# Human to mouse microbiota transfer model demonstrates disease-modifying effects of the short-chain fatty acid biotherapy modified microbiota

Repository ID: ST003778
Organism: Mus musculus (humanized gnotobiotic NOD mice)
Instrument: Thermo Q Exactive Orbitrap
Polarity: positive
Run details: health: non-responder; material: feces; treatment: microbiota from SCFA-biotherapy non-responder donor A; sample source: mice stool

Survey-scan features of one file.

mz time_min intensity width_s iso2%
647.5099 3.87 1.4e6 35 -
562.2969 3.87 1.3e6 33 -
559.3127 3.87 1.2e6 39 -
283.2276 3.87 1.1e6 50 -
567.2814 3.87 1.0e6 41 -
517.3028 3.87 1.0e6 15 -
158.1543 3.89 2.8e6 22 -
307.2637 3.89 1.7e6 65 -
550.2935 3.89 1.0e6 26 -
378.2383 3.90 2.4e6 23 -
443.3206 3.90 1.7e6 25 -
510.3510 3.90 1.1e6 20 -
239.1645 3.92 1.3e6 88 -
151.0969 3.93 1.9e6 19 -
323.2586 3.93 1.9e6 75 -
287.1982 3.93 1.2e6 19 -
379.2455 3.93 1.1e6 33 -
530.3704 3.93 1.1e6 35 -
424.3663 3.93 9.8e5 45 -
521.3419 3.95 2.2e6 44 -
303.2314 3.95 1.6e6 71 -
504.3690 3.95 1.2e6 40 -
561.2928 3.96 3.3e6 31 -
335.2218 3.96 1.5e6 70 -
587.3065 3.98 1.8e6 41 -
325.2741 3.98 1.6e6 77 -
392.2185 3.99 3.3e6 41 -
300.2899 3.99 2.4e6 45 -
289.2378 3.99 2.1e6 18 -
217.1076 3.99 1.7e6 16 -
478.2928 4.01 2.3e6 34 -
228.1962 4.01 1.7e6 24 -
343.2845 4.01 1.3e6 45 -
264.1812 4.01 1.2e6 40 -
586.2950 4.02 3.1e6 48 -
271.2275 4.02 2.6e6 24 -
525.2721 4.02 2.3e6 25 -
568.3424 4.02 1.8e6 43 -
429.3066 4.02 1.4e6 22 -
289.2936 4.02 1.3e6 37 -
